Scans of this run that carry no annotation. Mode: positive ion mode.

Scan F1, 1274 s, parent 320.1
(110.8, 4%)|(155.1, 7%)|(162.9, 4%)|(167.6, 40%)|(178.2, 12%)|(232.2, 10%)|(237.2, 10%)|(245.1, 4%)|(251.2, 12%)|(260.2, 5%)|(260.8, 4%)|(274.1, 3%)|(275.0, 14%)|(284.0, 15%)|(291.1, 10%)|(292.4, 30%)|(301.0, 15%)|(302.1, 34%)|(306.0, 3%)|(320.2, 100%)

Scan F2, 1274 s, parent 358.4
(314.4, 4%)|(316.9, 23%)|(340.3, 50%)|(341.3, 12%)|(358.4, 100%)

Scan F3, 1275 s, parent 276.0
(95.1, 10%)|(133.1, 21%)|(140.4, 14%)|(159.1, 31%)|(161.3, 11%)|(170.0, 11%)|(171.3, 22%)|(173.1, 59%)|(174.2, 26%)|(183.2, 24%)|(186.1, 10%)|(187.2, 19%)|(194.1, 15%)|(200.9, 30%)|(215.3, 37%)|(216.2, 14%)|(219.0, 10%)|(229.2, 17%)|(230.2, 40%)|(232.2, 15%)|(234.9, 62%)|(239.2, 100%)|(240.2, 26%)|(247.1, 11%)|(248.2, 69%)|(257.1, 88%)|(258.3, 53%)|(276.2, 28%)

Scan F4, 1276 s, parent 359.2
(106.0, 2%)|(155.1, 2%)|(185.2, 1%)|(227.2, 1%)|(235.3, 1%)|(245.1, 1%)|(258.2, 1%)|(301.2, 1%)|(303.3, 1%)|(314.1, 2%)|(317.9, 4%)|(328.2, 1%)|(329.2, 1%)|(340.4, 16%)|(341.3, 8%)|(359.3, 100%)

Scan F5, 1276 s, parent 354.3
(103.0, 83%)|(103.9, 26%)|(174.2, 5%)|(175.0, 100%)|(176.0, 44%)|(313.7, 9%)|(336.7, 13%)|(337.3, 15%)|(338.0, 22%)|(354.6, 11%)

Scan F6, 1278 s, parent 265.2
(135.0, 50%)|(163.2, 9%)|(183.1, 5%)|(185.0, 41%)|(191.1, 67%)|(209.1, 100%)|(219.1, 14%)|(229.0, 4%)|(237.1, 4%)|(247.1, 15%)

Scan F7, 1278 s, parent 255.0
(87.9, 100%)|(130.1, 10%)|(132.9, 7%)|(175.1, 6%)|(176.1, 4%)|(195.2, 9%)|(197.2, 18%)|(205.4, 5%)|(211.1, 9%)|(213.1, 13%)|(219.1, 9%)|(227.2, 5%)|(236.1, 18%)|(237.1, 59%)|(255.3, 4%)

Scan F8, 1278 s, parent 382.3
(119.1, 6%)|(174.9, 100%)|(239.5, 12%)|(243.1, 8%)|(256.1, 6%)|(261.2, 5%)|(284.4, 5%)|(307.2, 5%)|(319.4, 9%)|(325.4, 16%)|(336.3, 21%)|(337.1, 9%)|(341.0, 69%)|(347.6, 8%)|(359.7, 13%)|(364.3, 34%)|(365.3, 4%)|(382.4, 97%)

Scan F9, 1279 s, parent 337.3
(161.1, 7%)|(252.1, 6%)|(256.2, 12%)|(264.3, 6%)|(274.3, 9%)|(291.3, 4%)|(297.0, 13%)|(319.2, 71%)|(320.2, 100%)|(321.2, 10%)|(337.2, 11%)

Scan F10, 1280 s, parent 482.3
(167.1, 10%)|(179.1, 4%)|(219.2, 20%)|(232.8, 17%)|(264.2, 24%)|(285.6, 15%)|(289.3, 42%)|(314.2, 9%)|(317.3, 16%)|(337.0, 6%)|(340.2, 41%)|(357.3, 23%)|(360.7, 39%)|(366.6, 11%)|(390.8, 21%)|(402.5, 39%)|(418.3, 8%)|(423.0, 21%)|(425.1, 17%)|(438.1, 21%)|(440.9, 100%)|(447.4, 95%)|(450.1, 20%)|(463.1, 18%)|(464.8, 65%)|(472.5, 24%)|(473.4, 12%)|(482.4, 30%)

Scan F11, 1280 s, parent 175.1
(69.0, 6%)|(83.0, 8%)|(84.9, 5%)|(87.1, 9%)|(87.9, 20%)|(91.0, 11%)|(103.1, 13%)|(110.9, 4%)|(115.1, 11%)|(119.1, 11%)|(122.1, 8%)|(131.0, 19%)|(133.0, 90%)|(133.9, 100%)|(140.9, 18%)|(143.1, 65%)|(146.9, 28%)|(154.5, 99%)|(157.1, 23%)|(161.0, 22%)|(166.5, 11%)|(172.2, 18%)|(175.0, 10%)

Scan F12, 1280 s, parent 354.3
(103.0, 100%)|(103.9, 44%)|(105.0, 21%)|(124.6, 4%)|(165.2, 5%)|(174.4, 19%)|(175.0, 88%)|(176.0, 92%)|(177.0, 65%)|(188.9, 4%)|(289.2, 6%)|(310.4, 8%)|(312.3, 6%)|(314.6, 6%)|(320.2, 4%)|(324.4, 15%)|(337.6, 35%)|(338.2, 26%)|(338.8, 21%)|(339.3, 11%)

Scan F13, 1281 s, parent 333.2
(121.2, 5%)|(135.1, 7%)|(149.0, 96%)|(189.1, 6%)|(195.1, 6%)|(209.1, 8%)|(211.2, 9%)|(213.1, 6%)|(225.2, 6%)|(235.4, 6%)|(255.2, 41%)|(260.2, 5%)|(273.1, 23%)|(287.2, 13%)|(297.1, 10%)|(315.1, 100%)|(315.8, 9%)|(333.3, 25%)

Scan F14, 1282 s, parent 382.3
(163.3, 12%)|(171.0, 5%)|(175.0, 14%)|(176.2, 33%)|(203.0, 6%)|(205.2, 12%)|(238.7, 7%)|(263.1, 7%)|(288.8, 6%)|(321.2, 13%)|(322.8, 18%)|(323.3, 7%)|(325.0, 22%)|(325.6, 8%)|(335.8, 7%)|(339.3, 20%)|(341.7, 15%)|(347.0, 6%)|(347.6, 10%)|(351.1, 7%)|(353.2, 9%)|(365.1, 100%)|(367.3, 6%)|(382.5, 6%)

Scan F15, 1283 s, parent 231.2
(129.0, 13%)|(170.2, 9%)|(171.0, 94%)|(185.1, 5%)|(188.4, 9%)|(189.0, 50%)|(190.0, 5%)|(199.1, 100%)|(213.2, 13%)|(216.1, 5%)|(217.0, 8%)|(231.1, 23%)

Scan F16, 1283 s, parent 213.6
(64.8, 6%)|(83.2, 6%)|(85.0, 5%)|(88.0, 17%)|(92.8, 8%)|(119.0, 10%)|(143.2, 5%)|(153.1, 7%)|(157.1, 33%)|(163.1, 24%)|(166.9, 100%)|(170.0, 9%)|(171.1, 22%)|(171.9, 46%)|(172.9, 8%)|(177.2, 13%)|(183.0, 5%)|(185.2, 34%)|(185.9, 19%)|(193.0, 81%)|(193.6, 4%)|(195.0, 85%)|(196.1, 12%)|(198.1, 11%)|(201.7, 39%)

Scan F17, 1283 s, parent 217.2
(73.0, 7%)|(84.8, 6%)|(111.1, 7%)|(116.7, 4%)|(127.1, 9%)|(143.3, 10%)|(154.8, 7%)|(157.0, 6%)|(161.3, 4%)|(170.6, 9%)|(173.0, 16%)|(175.1, 37%)|(175.9, 43%)|(180.1, 14%)|(184.9, 40%)|(187.2, 14%)|(188.2, 5%)|(189.0, 20%)|(196.1, 12%)|(196.6, 5%)|(199.0, 100%)|(200.4, 6%)|(205.5, 5%)|(217.1, 48%)

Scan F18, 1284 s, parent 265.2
(100.1, 5%)|(134.9, 45%)|(136.1, 22%)|(148.7, 5%)|(153.1, 8%)|(182.1, 4%)|(184.2, 13%)|(185.1, 61%)|(186.1, 100%)|(188.2, 6%)|(190.3, 4%)|(191.0, 5%)|(192.1, 58%)|(202.1, 8%)|(207.4, 8%)|(209.2, 5%)|(210.1, 78%)|(216.0, 4%)|(220.3, 12%)|(225.2, 16%)|(237.9, 9%)|(248.1, 19%)|(256.6, 6%)

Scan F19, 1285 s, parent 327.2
(109.2, 7%)|(113.0, 10%)|(147.2, 8%)|(149.1, 6%)|(215.0, 11%)|(230.1, 9%)|(232.1, 5%)|(233.0, 18%)|(234.0, 7%)|(245.2, 7%)|(246.0, 10%)|(250.9, 13%)|(255.5, 11%)|(267.3, 30%)|(268.8, 13%)|(270.0, 6%)|(271.1, 28%)|(281.2, 12%)|(282.2, 16%)|(285.1, 28%)|(291.2, 6%)|(294.9, 6%)|(309.1, 94%)|(327.1, 100%)

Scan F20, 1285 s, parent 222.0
(111.1, 13%)|(112.0, 9%)|(119.1, 30%)|(133.0, 8%)|(137.2, 8%)|(150.1, 14%)|(151.0, 8%)|(161.0, 13%)|(163.0, 87%)|(165.2, 8%)|(166.0, 10%)|(172.1, 18%)|(175.1, 9%)|(177.2, 13%)|(178.2, 50%)|(179.2, 49%)|(180.1, 12%)|(181.0, 88%)|(184.1, 13%)|(190.1, 26%)|(190.8, 33%)|(194.2, 10%)|(203.2, 27%)|(204.2, 18%)|(205.2, 27%)|(207.4, 7%)|(212.5, 13%)|(222.3, 100%)

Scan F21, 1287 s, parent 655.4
(239.3, 8%)|(340.6, 22%)|(351.1, 4%)|(376.9, 17%)|(395.0, 10%)|(441.2, 16%)|(527.3, 8%)|(563.5, 4%)|(595.6, 13%)|(609.2, 11%)|(616.8, 20%)|(632.5, 8%)|(637.1, 100%)

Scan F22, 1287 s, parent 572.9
(316.8, 29%)|(318.1, 7%)|(319.0, 100%)|(436.9, 5%)|(542.0, 7%)|(554.3, 12%)|(555.3, 7%)

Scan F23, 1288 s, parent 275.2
(119.1, 17%)|(128.9, 7%)|(131.0, 6%)|(133.0, 7%)|(145.2, 7%)|(147.0, 19%)|(151.3, 7%)|(159.2, 13%)|(161.0, 23%)|(163.3, 8%)|(168.0, 6%)|(169.0, 11%)|(173.0, 47%)|(175.1, 15%)|(183.2, 8%)|(197.1, 31%)|(211.2, 8%)|(215.2, 23%)|(217.0, 9%)|(229.3, 6%)|(229.9, 22%)|(233.1, 27%)|(239.2, 65%)|(243.3, 7%)|(246.1, 10%)|(257.1, 100%)|(259.0, 6%)|(275.2, 12%)

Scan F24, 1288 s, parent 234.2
(80.9, 8%)|(94.8, 8%)|(97.1, 12%)|(99.8, 4%)|(107.1, 7%)|(121.0, 6%)|(142.2, 4%)|(163.0, 100%)|(176.2, 5%)|(181.1, 71%)|(188.1, 5%)|(192.1, 15%)|(192.9, 10%)|(198.1, 81%)|(215.1, 6%)|(216.2, 5%)|(234.0, 20%)

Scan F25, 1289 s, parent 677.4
(347.2, 6%)|(365.3, 6%)|(421.0, 20%)|(515.3, 100%)|(516.5, 8%)

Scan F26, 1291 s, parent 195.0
(57.8, 11%)|(135.0, 27%)|(138.0, 5%)|(152.9, 5%)|(153.8, 100%)|(166.1, 51%)|(167.0, 47%)|(174.0, 5%)|(177.1, 6%)|(179.0, 6%)|(195.0, 14%)

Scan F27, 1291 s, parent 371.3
(111.0, 13%)|(129.1, 26%)|(147.0, 67%)|(175.3, 8%)|(193.1, 5%)|(217.4, 5%)|(220.2, 6%)|(240.8, 42%)|(245.3, 7%)|(248.0, 9%)|(259.1, 83%)|(268.3, 100%)|(275.4, 5%)|(277.0, 5%)|(287.1, 13%)|(290.4, 7%)|(299.2, 6%)|(302.8, 12%)|(325.3, 21%)|(327.9, 8%)|(328.9, 6%)|(335.0, 33%)|(336.0, 7%)|(353.1, 85%)|(354.2, 19%)|(354.9, 13%)|(362.1, 21%)|(371.1, 57%)

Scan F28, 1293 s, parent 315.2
(95.0, 5%)|(108.8, 5%)|(157.0, 7%)|(175.0, 7%)|(187.1, 13%)|(191.0, 7%)|(197.2, 6%)|(201.3, 5%)|(203.3, 23%)|(207.2, 17%)|(211.0, 10%)|(213.0, 12%)|(217.2, 8%)|(221.1, 10%)|(223.1, 14%)|(241.1, 89%)|(251.2, 12%)|(255.1, 23%)|(256.8, 14%)|(259.0, 26%)|(261.2, 12%)|(269.1, 20%)|(273.9, 5%)|(276.9, 4%)|(279.2, 37%)|(287.2, 5%)|(297.1, 100%)|(315.2, 40%)

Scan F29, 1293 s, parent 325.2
(268.2, 25%)|(269.1, 100%)|(307.0, 9%)|(325.1, 13%)

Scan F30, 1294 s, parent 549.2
(203.3, 10%)|(213.2, 10%)|(231.2, 21%)|(303.2, 6%)|(305.2, 16%)|(323.2, 46%)|(354.7, 6%)|(459.3, 4%)|(469.3, 10%)|(494.5, 8%)|(531.4, 100%)

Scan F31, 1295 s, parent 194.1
(58.0, 4%)|(135.0, 45%)|(152.0, 11%)|(152.8, 100%)|(159.2, 8%)|(166.0, 51%)|(176.2, 4%)|(179.1, 8%)|(194.1, 23%)

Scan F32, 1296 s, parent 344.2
(117.3, 7%)|(143.2, 5%)|(151.1, 4%)|(175.0, 4%)|(178.2, 6%)|(186.2, 11%)|(223.1, 10%)|(234.2, 12%)|(246.4, 5%)|(260.1, 6%)|(262.3, 15%)|(283.6, 16%)|(284.3, 5%)|(288.1, 5%)|(296.5, 4%)|(299.2, 32%)|(317.5, 6%)|(318.2, 8%)|(326.2, 79%)|(327.1, 39%)|(330.2, 7%)|(344.3, 100%)

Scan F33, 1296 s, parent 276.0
(92.0, 5%)|(159.0, 13%)|(161.1, 12%)|(169.1, 18%)|(170.0, 26%)|(173.3, 7%)|(188.2, 25%)|(197.3, 14%)|(200.2, 11%)|(211.4, 12%)|(215.0, 6%)|(216.1, 12%)|(229.1, 14%)|(231.1, 21%)|(231.9, 20%)|(233.1, 6%)|(234.3, 15%)|(235.1, 100%)|(240.1, 6%)|(241.0, 5%)|(246.2, 6%)|(248.4, 46%)|(257.3, 57%)|(258.0, 44%)|(259.2, 7%)|(262.2, 7%)|(267.8, 10%)|(276.3, 27%)

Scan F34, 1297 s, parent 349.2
(112.9, 5%)|(118.9, 15%)|(145.0, 12%)|(197.2, 9%)|(199.0, 13%)|(207.3, 8%)|(222.2, 15%)|(225.2, 13%)|(226.2, 15%)|(229.4, 7%)|(246.3, 10%)|(249.1, 17%)|(250.3, 20%)|(260.8, 30%)|(261.4, 11%)|(263.0, 8%)|(264.1, 6%)|(273.3, 5%)|(275.2, 11%)|(279.1, 37%)|(281.1, 10%)|(289.1, 20%)|(298.1, 20%)|(308.0, 13%)|(313.0, 16%)|(317.2, 22%)|(331.1, 100%)|(349.2, 67%)

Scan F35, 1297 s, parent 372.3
(129.1, 12%)|(143.0, 36%)|(146.8, 5%)|(165.3, 4%)|(226.2, 5%)|(241.5, 8%)|(259.0, 11%)|(260.3, 7%)|(268.3, 27%)|(269.4, 14%)|(277.0, 26%)|(290.1, 5%)|(294.5, 38%)|(295.1, 100%)|(326.4, 23%)|(327.1, 53%)|(330.4, 6%)|(341.2, 11%)|(344.3, 5%)|(354.1, 15%)|(372.3, 12%)

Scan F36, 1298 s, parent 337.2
(319.3, 100%)|(320.3, 11%)|(337.1, 19%)

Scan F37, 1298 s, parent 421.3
(124.8, 5%)|(221.1, 7%)|(239.2, 8%)|(257.1, 100%)|(291.5, 5%)|(339.3, 5%)|(342.2, 6%)|(344.9, 6%)|(393.3, 4%)|(402.9, 98%)|(403.5, 6%)|(404.5, 11%)

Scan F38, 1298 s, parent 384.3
(103.0, 5%)|(145.1, 9%)|(171.4, 8%)|(175.1, 92%)|(235.2, 11%)|(245.3, 6%)|(249.4, 11%)|(260.3, 8%)|(285.3, 10%)|(318.1, 7%)|(320.2, 5%)|(325.4, 12%)|(335.0, 5%)|(336.9, 100%)|(337.7, 4%)|(343.0, 16%)|(354.3, 22%)|(356.5, 6%)|(366.1, 25%)|(367.1, 10%)|(384.4, 46%)

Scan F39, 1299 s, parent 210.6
(80.9, 9%)|(85.0, 7%)|(104.9, 11%)|(110.1, 5%)|(117.9, 7%)|(127.2, 5%)|(128.1, 13%)|(132.1, 5%)|(135.1, 13%)|(139.2, 12%)|(150.9, 44%)|(153.3, 9%)|(154.4, 9%)|(168.1, 34%)|(169.1, 100%)|(170.1, 10%)|(173.8, 9%)|(175.2, 13%)|(178.1, 41%)|(182.0, 5%)|(183.1, 29%)|(189.9, 26%)|(192.1, 65%)|(193.1, 67%)|(194.1, 65%)|(195.2, 15%)|(196.2, 6%)|(198.0, 5%)

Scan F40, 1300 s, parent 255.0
(87.9, 100%)|(109.1, 5%)|(130.1, 7%)|(151.2, 7%)|(157.1, 6%)|(171.0, 5%)|(173.1, 7%)|(195.1, 6%)|(198.0, 6%)|(199.2, 8%)|(201.2, 4%)|(205.1, 12%)|(219.3, 8%)|(226.1, 4%)|(234.1, 10%)|(236.1, 9%)|(237.0, 54%)|(242.8, 4%)|(245.8, 5%)|(254.6, 6%)|(255.3, 6%)

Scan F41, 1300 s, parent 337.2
(319.3, 30%)|(320.3, 100%)|(321.3, 7%)

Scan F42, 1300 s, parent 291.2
(99.0, 5%)|(147.1, 6%)|(157.2, 5%)|(158.2, 8%)|(161.1, 5%)|(162.9, 8%)|(175.1, 11%)|(176.9, 6%)|(183.1, 17%)|(189.2, 7%)|(197.3, 8%)|(199.1, 15%)|(200.9, 39%)|(207.1, 7%)|(209.1, 6%)|(211.1, 5%)|(215.2, 5%)|(217.2, 23%)|(219.1, 89%)|(225.3, 12%)|(227.3, 20%)|(237.1, 49%)|(245.0, 7%)|(249.2, 11%)|(255.1, 36%)|(259.1, 7%)|(273.1, 100%)|(291.2, 11%)

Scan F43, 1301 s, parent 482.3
(277.4, 5%)|(285.3, 15%)|(291.3, 12%)|(297.3, 7%)|(303.1, 100%)|(345.7, 15%)|(359.5, 6%)|(387.9, 6%)|(400.2, 4%)|(419.2, 19%)|(423.4, 9%)|(442.3, 7%)|(446.1, 12%)|(447.0, 5%)|(465.0, 49%)

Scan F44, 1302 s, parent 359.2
(144.9, 5%)|(161.3, 5%)|(185.1, 5%)|(200.3, 8%)|(207.5, 5%)|(223.1, 4%)|(244.3, 4%)|(247.4, 5%)|(276.3, 5%)|(278.1, 4%)|(301.1, 7%)|(302.9, 4%)|(313.2, 8%)|(317.0, 15%)|(317.9, 16%)|(323.3, 3%)|(332.2, 4%)|(341.2, 70%)|(342.1, 3%)|(359.3, 100%)

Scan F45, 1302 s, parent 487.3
(174.2, 15%)|(209.2, 4%)|(309.5, 9%)|(319.2, 9%)|(335.8, 5%)|(356.9, 4%)|(358.2, 12%)|(358.9, 5%)|(367.1, 5%)|(368.7, 10%)|(370.6, 12%)|(371.2, 16%)|(405.2, 22%)|(442.1, 4%)|(446.5, 7%)|(447.6, 6%)|(451.3, 15%)|(459.1, 6%)|(468.9, 76%)|(469.5, 28%)|(487.3, 100%)

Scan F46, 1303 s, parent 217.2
(72.9, 4%)|(104.8, 7%)|(107.0, 4%)|(127.0, 5%)|(135.0, 7%)|(135.9, 6%)|(149.1, 8%)|(157.2, 11%)|(159.9, 9%)|(171.3, 7%)|(175.1, 65%)|(176.0, 35%)|(180.6, 7%)|(185.1, 33%)|(187.0, 16%)|(189.2, 12%)|(199.1, 89%)|(200.0, 11%)|(203.3, 6%)|(217.1, 100%)

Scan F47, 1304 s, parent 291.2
(175.2, 6%)|(184.1, 9%)|(202.1, 15%)|(218.1, 18%)|(219.1, 100%)|(220.2, 20%)|(232.2, 4%)|(237.8, 5%)|(250.1, 6%)|(256.1, 10%)|(274.2, 38%)

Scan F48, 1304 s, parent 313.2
(91.2, 9%)|(96.8, 10%)|(101.0, 18%)|(148.9, 25%)|(157.3, 14%)|(178.9, 9%)|(185.0, 13%)|(198.9, 27%)|(205.2, 25%)|(213.0, 11%)|(225.1, 14%)|(235.0, 10%)|(253.0, 26%)|(255.2, 16%)|(259.2, 16%)|(260.1, 22%)|(267.0, 75%)|(269.2, 35%)|(271.8, 23%)|(272.4, 9%)|(275.0, 17%)|(281.0, 9%)|(281.5, 14%)|(285.0, 17%)|(292.2, 19%)|(295.3, 80%)|(296.3, 10%)|(313.2, 100%)

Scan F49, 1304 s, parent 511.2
(195.0, 8%)|(240.9, 7%)|(267.1, 8%)|(268.1, 4%)|(301.2, 16%)|(325.3, 17%)|(338.8, 20%)|(358.2, 13%)|(398.8, 10%)|(413.0, 34%)|(414.1, 8%)|(424.9, 23%)|(430.1, 9%)|(453.2, 100%)|(454.5, 11%)|(465.2, 18%)|(469.5, 19%)|(473.5, 15%)|(475.3, 47%)|(493.2, 51%)|(502.7, 20%)

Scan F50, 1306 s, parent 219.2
(88.9, 37%)|(100.8, 6%)|(106.9, 11%)|(145.1, 100%)|(163.0, 54%)|(177.1, 9%)|(191.1, 4%)|(201.1, 8%)|(203.1, 21%)|(219.1, 13%)

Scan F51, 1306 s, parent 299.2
(121.1, 8%)|(149.1, 5%)|(157.2, 7%)|(165.1, 6%)|(188.9, 10%)|(194.9, 5%)|(197.1, 7%)|(199.3, 7%)|(207.0, 7%)|(211.0, 10%)|(214.3, 6%)|(215.3, 5%)|(216.2, 5%)|(225.0, 6%)|(229.1, 12%)|(231.0, 7%)|(235.1, 7%)|(237.3, 8%)|(239.2, 9%)|(241.3, 5%)|(243.1, 7%)|(253.2, 28%)|(257.2, 11%)|(257.9, 11%)|(263.0, 13%)|(271.2, 15%)|(281.1, 100%)|(299.3, 35%)

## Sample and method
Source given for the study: sea water
MS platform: TSQ Vantage (Thermo Scientific)
Setting: coastal bay, surface water
Material: surface seawater
Method: reverse phase LC, TSQ Vantage SRM, ESI
Dataset: MetaboLights MTBLS293 - GNPS Metabolites from surface seawater collected in Narragansett Bay
Keywords: sea water
Accession: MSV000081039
